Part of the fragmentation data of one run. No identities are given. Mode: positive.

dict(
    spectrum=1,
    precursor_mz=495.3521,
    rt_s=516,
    Mz=[114.089, 167.179, 177.087, 193.202, 207.182, 222.106, 235.166, 237.130, 238.134, 239.123, 265.158, 309.148, 310.158, 315.298, 342.331, 353.271, 381.280, 461.429, 476.397, 493.327, 493.396, 495.345],
    intensity=[126, 113, 110, 150, 167, 157, 105, 999, 245, 105, 249, 206, 206, 203, 127, 99, 154, 112, 107, 146, 164, 302]
)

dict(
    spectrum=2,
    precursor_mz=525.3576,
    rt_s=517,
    Mz=[172.992, 191.179, 217.195, 235.164, 239.150, 246.162, 253.257, 282.243, 285.148, 313.181, 358.189, 383.029, 479.234, 479.365, 480.363, 481.404, 487.326, 505.402, 507.474, 522.541, 523.416, 523.590],
    intensity=[258, 438, 570, 375, 234, 263, 375, 287, 711, 999, 551, 361, 433, 794, 370, 419, 584, 287, 234, 448, 292, 356]
)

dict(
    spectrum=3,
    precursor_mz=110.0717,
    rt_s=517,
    Mz=[110.070, 110.103],
    intensity=[999, 188]
)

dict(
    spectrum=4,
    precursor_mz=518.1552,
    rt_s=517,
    Mz=[83.087, 119.033, 127.111, 137.134, 176.103, 263.160, 281.203, 287.222, 287.273, 288.228, 289.183, 342.073, 346.180, 357.245, 435.971, 443.470, 454.391, 475.373, 515.419, 516.372, 516.413, 516.453],
    intensity=[55, 212, 42, 49, 40, 46, 68, 999, 39, 105, 69, 38, 57, 58, 41, 42, 38, 64, 46, 38, 41, 71]
)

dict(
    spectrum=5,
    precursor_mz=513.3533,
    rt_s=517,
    Mz=[100.079, 102.982, 113.100, 123.120, 153.159, 195.056, 289.099, 309.153, 345.162, 346.168, 401.221, 402.227, 403.225, 435.323, 443.315, 457.281, 458.307, 495.357, 497.375, 497.403, 511.358, 513.350],
    intensity=[94, 83, 81, 167, 113, 108, 366, 81, 556, 140, 818, 175, 134, 106, 90, 999, 187, 91, 94, 161, 211, 687]
)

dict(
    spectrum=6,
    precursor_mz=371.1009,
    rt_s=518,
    Mz=[109.101, 113.128, 215.183, 250.100, 250.125, 250.968, 257.234, 265.022, 273.256, 278.295, 285.006, 324.321, 328.291, 352.364, 353.236, 353.339, 355.068, 356.071, 357.066, 369.190, 369.413, 371.102],
    intensity=[115, 128, 168, 129, 148, 128, 157, 200, 169, 109, 221, 143, 109, 149, 112, 114, 999, 310, 249, 118, 250, 446]
)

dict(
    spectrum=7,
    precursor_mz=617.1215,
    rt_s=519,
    Mz=[101.068, 197.057, 209.021, 223.053, 224.053, 227.057, 281.052, 283.024, 300.018, 305.229, 356.079, 357.070, 373.106, 379.207, 404.983, 423.295, 516.326, 533.393, 575.320, 614.187, 614.350, 617.119],
    intensity=[30, 26, 24, 23, 23, 36, 31, 29, 40, 28, 42, 84, 32, 31, 27, 24, 24, 31, 30, 30, 35, 999]
)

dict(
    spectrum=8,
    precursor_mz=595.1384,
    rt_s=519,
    Mz=[207.033, 208.029, 209.036, 223.063, 267.001, 281.052, 282.050, 285.006, 297.082, 298.081, 299.062, 300.063, 301.062, 310.306, 355.069, 356.072, 357.058, 371.104, 372.113, 373.076, 373.104, 547.397],
    intensity=[164, 87, 95, 265, 210, 622, 209, 134, 726, 208, 825, 249, 84, 95, 999, 172, 96, 116, 93, 89, 115, 159]
)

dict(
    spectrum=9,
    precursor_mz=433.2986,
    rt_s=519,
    Mz=[121.105, 128.147, 150.065, 178.999, 179.016, 180.000, 182.985, 193.014, 194.996, 195.992, 197.970, 198.991, 213.011, 230.982, 235.109, 281.101, 297.120, 393.336, 415.151, 431.183, 431.372, 433.304],
    intensity=[148, 141, 111, 213, 118, 145, 123, 137, 135, 145, 120, 164, 299, 158, 116, 175, 112, 126, 149, 240, 118, 999]
)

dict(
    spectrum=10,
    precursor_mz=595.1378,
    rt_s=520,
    Mz=[175.017, 194.995, 207.029, 223.065, 225.051, 236.235, 239.103, 265.019, 266.999, 281.053, 282.046, 285.003, 297.077, 299.067, 300.057, 301.067, 310.312, 355.068, 356.069, 371.099, 547.412, 593.524],
    intensity=[93, 103, 215, 335, 303, 110, 105, 191, 138, 371, 151, 187, 438, 678, 178, 126, 111, 999, 248, 97, 154, 94]
)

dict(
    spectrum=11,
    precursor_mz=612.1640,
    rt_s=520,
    Mz=[187.025, 207.036, 221.218, 223.073, 227.043, 239.096, 248.989, 250.041, 250.974, 266.995, 280.269, 281.056, 282.054, 297.083, 299.061, 315.200, 330.093, 355.070, 356.072, 372.116, 419.013, 595.138],
    intensity=[255, 191, 191, 306, 193, 277, 262, 201, 299, 446, 223, 742, 250, 397, 940, 203, 193, 999, 311, 262, 277, 272]
)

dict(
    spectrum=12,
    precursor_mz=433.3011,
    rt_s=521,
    Mz=[111.124, 151.072, 153.137, 164.981, 179.000, 180.982, 195.993, 198.989, 200.986, 207.211, 213.004, 250.078, 308.190, 351.182, 397.377, 403.392, 415.432, 416.346, 431.181, 431.344, 431.364, 433.295],
    intensity=[352, 261, 269, 217, 471, 241, 202, 383, 197, 217, 215, 217, 212, 251, 256, 277, 254, 282, 305, 287, 251, 999]
)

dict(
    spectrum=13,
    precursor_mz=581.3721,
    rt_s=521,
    Mz=[91.057, 105.018, 149.046, 150.047, 167.049, 270.282, 299.057, 359.023, 400.984, 404.990, 458.979, 474.999, 476.003, 476.995, 539.333, 563.075, 564.061, 565.065, 566.076, 579.116, 579.442, 581.368],
    intensity=[261, 245, 233, 272, 203, 233, 408, 247, 226, 245, 221, 478, 318, 480, 441, 999, 240, 780, 205, 399, 434, 750]
)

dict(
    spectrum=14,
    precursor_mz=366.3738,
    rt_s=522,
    Mz=[97.102, 107.087, 125.130, 127.146, 149.127, 149.178, 151.149, 166.168, 167.177, 213.182, 221.229, 222.219, 248.245, 267.302, 273.259, 284.293, 293.284, 294.138, 305.321, 348.369, 349.272, 366.377],
    intensity=[111, 169, 111, 136, 93, 133, 147, 134, 118, 128, 87, 206, 108, 87, 90, 437, 84, 56, 118, 105, 97, 999]
)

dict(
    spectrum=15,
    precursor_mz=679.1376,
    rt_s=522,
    Mz=[161.106, 223.062, 252.986, 255.017, 270.172, 291.131, 309.055, 309.342, 321.245, 331.217, 359.031, 359.063, 398.206, 407.197, 423.130, 425.116, 456.230, 582.164, 601.558, 675.504, 677.435, 679.146],
    intensity=[425, 430, 583, 362, 294, 303, 344, 271, 430, 375, 289, 330, 682, 353, 398, 357, 271, 294, 271, 375, 271, 999]
)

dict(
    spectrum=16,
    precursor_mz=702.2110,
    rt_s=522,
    Mz=[101.069, 148.027, 177.171, 236.985, 243.067, 252.977, 253.974, 269.029, 284.095, 320.060, 356.291, 418.090, 421.096, 425.169, 429.087, 429.250, 470.266, 578.355, 584.383, 699.597, 700.341, 702.211],
    intensity=[410, 380, 360, 340, 445, 375, 315, 325, 330, 280, 330, 285, 420, 350, 285, 330, 400, 365, 345, 310, 490, 999]
)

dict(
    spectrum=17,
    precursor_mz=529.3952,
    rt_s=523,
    Mz=[81.071, 97.064, 98.099, 105.007, 107.014, 109.099, 120.994, 124.084, 165.195, 166.164, 205.192, 221.187, 223.209, 271.173, 273.188, 274.213, 287.134, 291.050, 291.239, 325.201, 473.287, 529.391],
    intensity=[116, 110, 94, 253, 132, 127, 129, 142, 120, 120, 110, 127, 113, 331, 120, 117, 120, 207, 103, 155, 103, 999]
)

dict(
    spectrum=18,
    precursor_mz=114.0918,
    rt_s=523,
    Mz=[87.063, 114.090],
    intensity=[133, 999]
)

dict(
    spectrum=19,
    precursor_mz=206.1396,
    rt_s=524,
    Mz=[76.077, 137.109, 149.129, 162.091, 165.099, 165.113, 170.118, 174.115, 190.098, 206.141],
    intensity=[183, 131, 52, 85, 57, 47, 41, 183, 138, 999]
)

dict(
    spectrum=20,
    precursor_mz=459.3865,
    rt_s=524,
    Mz=[109.099, 110.100, 113.130, 151.152, 163.145, 169.198, 170.199, 174.130, 179.138, 207.027, 211.204, 235.172, 241.218, 275.278, 291.118, 291.192, 401.337, 439.366, 443.372, 456.362, 457.395, 459.387],
    intensity=[140, 137, 110, 182, 132, 184, 117, 115, 105, 139, 112, 121, 174, 120, 161, 136, 107, 107, 144, 166, 215, 999]
)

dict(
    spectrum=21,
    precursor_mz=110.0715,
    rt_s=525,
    Mz=[110.070],
    intensity=[999]
)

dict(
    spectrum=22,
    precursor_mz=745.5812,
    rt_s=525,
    Mz=[224.991, 225.993, 228.989, 236.187, 239.002, 240.004, 240.977, 252.988, 268.969, 272.994, 323.098, 325.076, 425.202, 447.288, 507.275, 523.497, 575.469, 579.467, 580.369, 629.496, 729.526, 745.579],
    intensity=[525, 275, 265, 226, 518, 311, 357, 195, 202, 190, 370, 253, 233, 199, 207, 204, 190, 282, 197, 209, 197, 999]
)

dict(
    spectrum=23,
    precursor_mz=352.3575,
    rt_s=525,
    Mz=[83.083, 83.116, 97.104, 99.082, 121.100, 221.028, 293.298, 312.327, 313.329, 317.324, 333.317, 335.329, 336.292, 350.347, 352.357],
    intensity=[745, 524, 925, 483, 549, 450, 459, 745, 450, 655, 450, 540, 377, 761, 999]
)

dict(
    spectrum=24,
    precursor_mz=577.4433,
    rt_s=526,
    Mz=[123.115, 141.110, 251.047, 363.173, 389.150, 400.904, 419.234, 436.406, 475.298, 501.451, 502.457, 503.465, 519.323, 520.359, 521.377, 538.340, 539.449, 573.588, 575.374, 575.499, 575.554, 577.443],
    intensity=[109, 47, 77, 203, 55, 47, 102, 43, 191, 53, 146, 46, 49, 214, 84, 60, 49, 46, 51, 65, 793, 999]
)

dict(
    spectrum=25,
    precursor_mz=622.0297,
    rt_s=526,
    Mz=[97.076, 101.072, 123.117, 162.962, 178.999, 183.135, 187.098, 267.041, 287.947, 289.160, 322.184, 364.171, 415.970, 441.222, 511.251, 511.292, 563.366, 567.315, 568.340, 607.451, 619.424, 622.024],
    intensity=[60, 99, 74, 62, 75, 80, 78, 85, 89, 85, 71, 66, 62, 62, 101, 70, 127, 66, 91, 61, 146, 999]
)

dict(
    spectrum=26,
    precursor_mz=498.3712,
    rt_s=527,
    Mz=[153.090, 159.019, 214.973, 215.083, 216.087, 271.146, 272.154, 312.174, 439.334, 440.335, 441.331, 453.343, 461.311, 475.399],
    intensity=[33, 434, 37, 999, 63, 514, 59, 36, 546, 158, 45, 39, 49, 40]
)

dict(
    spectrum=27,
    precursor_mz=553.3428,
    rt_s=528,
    Mz=[102.082, 123.113, 183.167, 257.211, 296.241, 313.183, 355.281, 356.065, 371.102, 374.104, 441.206, 496.323, 497.278, 498.281, 499.292, 537.454, 538.316, 538.469, 539.301, 550.623, 551.378, 551.655],
    intensity=[50, 103, 45, 265, 53, 52, 86, 47, 58, 44, 95, 46, 999, 358, 95, 428, 112, 64, 60, 124, 58, 44]
)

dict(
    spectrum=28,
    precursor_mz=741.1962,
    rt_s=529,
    Mz=[149.042, 221.085, 239.094, 240.095, 281.052, 282.051, 299.061, 300.061, 326.965, 341.015, 344.973, 355.070, 359.033, 360.032, 415.035, 429.089, 430.087, 431.089, 432.093, 503.109, 504.108, 505.101],
    intensity=[122, 179, 185, 90, 740, 184, 999, 147, 182, 190, 111, 186, 294, 168, 239, 529, 238, 115, 124, 523, 498, 160]
)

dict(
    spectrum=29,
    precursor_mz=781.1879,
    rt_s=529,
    Mz=[223.065, 225.042, 267.008, 281.054, 283.043, 301.053, 355.063, 356.066, 357.064, 371.096, 372.094, 372.127, 373.100, 374.096, 390.111, 429.087, 432.100, 445.120, 447.108, 448.115, 778.232, 781.185],
    intensity=[42, 44, 46, 61, 45, 51, 108, 103, 111, 119, 81, 37, 118, 75, 42, 90, 72, 46, 39, 61, 35, 999]
)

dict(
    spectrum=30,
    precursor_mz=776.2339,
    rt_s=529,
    Mz=[223.063, 266.999, 281.052, 282.051, 285.006, 297.083, 299.064, 301.068, 341.017, 355.070, 356.069, 357.068, 359.027, 371.100, 372.104, 373.101, 429.091, 430.091, 445.125, 446.120, 503.099, 772.675],
    intensity=[213, 324, 381, 215, 115, 261, 521, 112, 170, 982, 282, 175, 356, 999, 394, 150, 295, 203, 382, 220, 170, 162]
)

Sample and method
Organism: Homo sapiens
Instrument: maXis
Clinical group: healthy, caries free
Dentition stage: Mixed
Extract: methanol-water (4:1)
Method: C18 reverse phase, ESI positive, maXis
Material: saliva
Project: Children Saliva
Accession: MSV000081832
